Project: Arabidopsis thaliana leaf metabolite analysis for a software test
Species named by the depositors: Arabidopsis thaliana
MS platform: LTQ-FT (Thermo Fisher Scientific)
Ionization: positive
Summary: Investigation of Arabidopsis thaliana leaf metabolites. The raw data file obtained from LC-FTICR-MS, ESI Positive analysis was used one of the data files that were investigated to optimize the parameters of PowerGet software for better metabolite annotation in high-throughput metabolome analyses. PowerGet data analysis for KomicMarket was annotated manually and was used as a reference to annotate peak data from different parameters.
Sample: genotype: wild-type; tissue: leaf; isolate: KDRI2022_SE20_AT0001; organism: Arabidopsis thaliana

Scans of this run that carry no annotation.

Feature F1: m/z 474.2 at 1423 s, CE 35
strong (>30%): 213.0 231.0 334.9
medium (5-30%): 230.4 299.0 316.5 317.1 334.2 438.8
weak (<5%): 274.9 456.3

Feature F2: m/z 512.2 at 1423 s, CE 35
strong (>30%): 468.1
medium (5-30%): 247.2 319.5 345.4 357.4 377.2 382.1 398.0 426.2 449.1 452.0 476.4 482.4 483.9 494.3 495.1 503.2
weak (<5%): 217.2 263.2 293.4 297.2 310.0 350.3 366.5 375.5 383.5 440.1 441.2 450.0 453.2 466.0 470.3 480.2 481.0 486.1 493.3

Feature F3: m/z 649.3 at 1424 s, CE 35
strong (>30%): 526.2 605.2 631.1
medium (5-30%): 251.3 411.1 442.1 494.1 507.9 561.3 563.4 587.2 613.2 617.2 632.0
weak (<5%): 297.1 315.1 327.3 401.2 425.1 435.5 437.3 439.0 468.1 469.4 475.0 482.3 510.2 545.3 549.4 551.3 559.1 589.7 599.2 622.4 634.9 649.3

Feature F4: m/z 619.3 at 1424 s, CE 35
strong (>30%): 452.2 575.2 601.2
medium (5-30%): 460.1
weak (<5%): 287.2 496.0

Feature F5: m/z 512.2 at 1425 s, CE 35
strong (>30%): 468.1 494.2
medium (5-30%): 202.2 250.8 267.3 298.2 301.2 303.1 320.0 323.3 350.2 351.1 371.8 377.4 378.5 381.2 408.0 409.6 416.0 426.0 438.8 449.9 450.9 452.1 454.2 455.4 458.4 462.6 470.4 478.9 480.1 481.5 485.3 495.2 496.1 498.1

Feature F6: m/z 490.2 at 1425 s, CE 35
strong (>30%): 316.7 334.9 446.2 454.9 472.3 473.1
medium (5-30%): 191.2 207.2 212.9 225.1 231.0 252.0 327.3 333.1 337.2 343.1 351.1 353.1 354.2 357.3 358.5 366.0 366.9 390.4 397.3 408.6 409.8 427.3 430.2 437.2 441.7 460.1 461.0 462.1 471.3 476.2

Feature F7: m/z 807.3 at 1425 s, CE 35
strong (>30%): 613.1 645.1 775.2
medium (5-30%): 492.2 522.1 652.2 684.1 691.2
weak (<5%): 448.1 490.3 757.1 763.2 789.4

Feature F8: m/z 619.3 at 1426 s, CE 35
strong (>30%): 452.2 575.2 601.1
weak (<5%): 287.2 460.3 496.1

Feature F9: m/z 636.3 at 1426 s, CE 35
strong (>30%): 441.2 513.2 520.3 561.0 606.4 618.2
medium (5-30%): 190.1 212.5 328.3 347.9 351.8 395.3 398.2 411.8 425.1 429.3 440.1 451.2 452.4 456.2 466.8 474.4 475.2 476.7 489.1 492.2 495.1 497.2 506.3 528.2 549.5 576.5 580.5 592.1 608.3 622.3

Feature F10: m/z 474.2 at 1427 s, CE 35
strong (>30%): 231.1 316.8 335.0 456.4
medium (5-30%): 209.0 213.1 334.4 430.1 438.8 455.4 457.1
weak (<5%): 191.2 208.0 212.4 275.1 299.2 333.4 368.2 388.0 421.1 438.2

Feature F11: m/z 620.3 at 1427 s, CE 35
strong (>30%): 452.2 575.1 576.1 601.1 602.1
medium (5-30%): 453.2
weak (<5%): 287.1 460.2 461.1 496.1

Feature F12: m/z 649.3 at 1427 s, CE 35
strong (>30%): 526.0 605.2 631.3
medium (5-30%): 254.9 287.2 314.9 359.2 363.3 386.9 401.5 413.3 442.5 469.3 501.1 503.4 505.2 537.4 547.4 561.1 563.4 587.4 591.6 597.4 599.0 603.0 613.2 617.2 619.1 621.1 626.9 629.2 632.6
weak (<5%): 308.3 319.0 511.2 634.2

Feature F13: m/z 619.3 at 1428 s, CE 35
strong (>30%): 452.3 575.1 601.1
weak (<5%): 287.1 460.2 495.9

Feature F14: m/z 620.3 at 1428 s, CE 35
strong (>30%): 452.2 575.2 576.1 601.1 602.1
medium (5-30%): 453.3
weak (<5%): 287.2 460.3 461.4 496.0

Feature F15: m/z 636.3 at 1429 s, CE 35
strong (>30%): 205.2 221.3 315.1 474.4 485.0 495.1 592.2 594.5 606.3 613.7 618.4 619.1
medium (5-30%): 388.1 412.3 416.1 425.2 429.0 434.2 446.2 454.2 469.2 473.7 475.0 512.4 514.7 520.2 534.7 548.2 555.3 561.3 573.1 583.4 600.1 608.3 627.1 633.9

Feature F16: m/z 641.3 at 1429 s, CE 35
strong (>30%): 597.3
medium (5-30%): 623.3
weak (<5%): 613.2

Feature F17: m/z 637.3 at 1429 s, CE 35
strong (>30%): 355.2 503.2 546.7 593.3 619.2
medium (5-30%): 232.1 236.1 300.7 305.0 317.2 325.2 329.3 337.0 343.1 412.0 425.1 461.3 467.8 471.6 475.4 496.2 497.9 513.7 549.0 551.0 556.3 581.2 589.4 590.7 601.3 605.5 607.3 609.3 612.9 615.1 637.7

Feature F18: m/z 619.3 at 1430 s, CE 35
strong (>30%): 452.1 575.1 601.1
weak (<5%): 287.2 460.3 496.0

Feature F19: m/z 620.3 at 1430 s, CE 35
strong (>30%): 452.2 575.2 576.3 601.2 602.1
medium (5-30%): 453.2
weak (<5%): 287.2 460.1 496.0

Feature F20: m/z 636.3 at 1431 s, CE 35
strong (>30%): 592.2 606.3 618.3
medium (5-30%): 222.3 229.5 370.1 395.1 397.1 412.4 416.3 439.4 452.0 455.9 457.3 474.2 475.1 479.0 480.0 481.1 495.3 496.3 511.9 513.1 514.4 533.9 545.7 550.7 582.7 583.3 593.3 599.4 604.2 608.4 613.6 617.6 619.2

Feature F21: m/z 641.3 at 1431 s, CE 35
strong (>30%): 597.3
medium (5-30%): 623.2

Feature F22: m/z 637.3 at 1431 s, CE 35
strong (>30%): 355.2 503.1 575.4 593.2 613.3 615.2 619.1
medium (5-30%): 285.3 305.2 361.1 386.4 449.4 475.2 480.4 485.5 496.1 497.0 513.8 515.1 516.2 552.1 555.8 561.4 569.2 573.1 576.2 584.3 591.3 599.2 601.4 603.3 605.2 607.2 609.0 614.2 617.8

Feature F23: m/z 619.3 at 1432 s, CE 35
strong (>30%): 452.2 575.1 601.2
weak (<5%): 287.2 460.2 478.3 495.9

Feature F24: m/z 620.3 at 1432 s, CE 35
strong (>30%): 452.2 575.1 576.1 601.1 602.2
medium (5-30%): 453.2
weak (<5%): 287.2 460.1 496.1

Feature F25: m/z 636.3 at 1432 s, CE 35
strong (>30%): 494.2 590.0 592.2 600.1 606.1 618.1
medium (5-30%): 213.0 287.2 302.4 305.5 321.4 383.1 397.1 406.9 422.5 442.1 457.2 469.0 480.4 496.8 500.8 512.6 513.3 515.1 516.2 532.5 543.8 574.4 575.6 597.3 604.2 607.0 607.8 614.0 619.1 627.1

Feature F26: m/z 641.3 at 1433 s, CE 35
strong (>30%): 597.2
weak (<5%): 623.1

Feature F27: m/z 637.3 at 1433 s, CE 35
strong (>30%): 304.9 503.1 593.2 619.2
medium (5-30%): 267.0 351.1 355.0 371.1 407.7 452.2 466.3 473.1 475.2 481.2 482.2 484.8 493.2 497.9 504.1 512.0 514.1 515.4 517.1 554.9 556.2 567.3 573.2 581.2 589.2 591.1 599.5 601.3 605.2 606.3 607.2 613.2

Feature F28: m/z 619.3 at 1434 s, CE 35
strong (>30%): 452.2 575.1 601.1
weak (<5%): 287.1 460.1 495.9 557.0

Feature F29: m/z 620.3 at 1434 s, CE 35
strong (>30%): 452.2 575.2 576.1 601.1 602.2
medium (5-30%): 453.2
weak (<5%): 287.1 460.1 461.2 495.9 497.0 557.2

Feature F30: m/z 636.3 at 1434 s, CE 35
strong (>30%): 522.6 592.6 606.0 618.0 619.3
medium (5-30%): 184.2 269.4 286.9 316.3 352.9 361.1 389.3 406.0 413.3 424.2 432.1 475.5 494.9 497.1 499.3 508.5 511.3 515.1 520.5 535.3 537.5 544.1 551.3 562.7 568.5 588.0 594.2 600.3 607.1 609.3 621.1

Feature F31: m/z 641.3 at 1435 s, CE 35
strong (>30%): 597.2
medium (5-30%): 613.2 623.1
weak (<5%): 448.3

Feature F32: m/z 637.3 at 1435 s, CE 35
strong (>30%): 361.0 497.2 503.1 593.4 607.2 619.2
medium (5-30%): 243.5 289.3 295.2 371.6 425.2 427.3 454.5 459.0 467.1 470.1 475.3 480.5 482.0 495.2 496.1 502.2 509.3 513.3 516.4 520.1 524.5 525.3 547.2 549.3 563.4 577.3 589.4 591.2 605.7 623.5

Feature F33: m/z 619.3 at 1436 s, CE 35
strong (>30%): 452.2 575.1 601.1
weak (<5%): 287.2 460.2 478.2 495.9

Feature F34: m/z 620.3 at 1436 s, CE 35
strong (>30%): 452.2 575.1 576.2 601.1 602.1
medium (5-30%): 453.2
weak (<5%): 287.1 460.2 461.1 496.1 497.1

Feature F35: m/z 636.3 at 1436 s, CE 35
strong (>30%): 361.1 592.3 606.0 618.7
medium (5-30%): 297.6 315.0 338.6 424.7 425.3 432.4 451.2 464.0 474.0 483.2 484.4 495.2 501.9 508.1 511.8 513.4 514.7 515.4 550.5 564.1 574.1 577.3 588.0 589.3 593.2 601.5 604.2 607.2 608.3 609.1 619.5 621.3

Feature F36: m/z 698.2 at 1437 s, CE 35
strong (>30%): 341.0 546.9
medium (5-30%): 323.0 412.9 546.2
weak (<5%): 207.2 225.2 363.1 381.1 385.1 487.1 653.2 680.5

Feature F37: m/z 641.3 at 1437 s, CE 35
strong (>30%): 597.1 613.2 623.2
medium (5-30%): 195.3 426.4 429.0 434.4 448.2 518.0 566.8 581.2 595.2 609.2 611.0 624.2
weak (<5%): 292.3 335.3 339.1 340.2 353.3 355.2 387.2 397.4 416.5 436.2 456.6 479.3 504.1 508.3 541.4 553.2 563.9 578.4 591.2 597.7 604.5

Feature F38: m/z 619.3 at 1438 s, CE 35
strong (>30%): 452.2 575.2 601.1
weak (<5%): 460.2 495.9

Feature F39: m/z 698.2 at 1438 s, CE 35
strong (>30%): 341.0 546.7
medium (5-30%): 323.1 413.2
weak (<5%): 207.1 381.1 385.0 487.1

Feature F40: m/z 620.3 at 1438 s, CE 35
strong (>30%): 575.2 576.2 601.1 602.2
medium (5-30%): 452.2 453.2
weak (<5%): 287.2 461.2 496.1 497.0
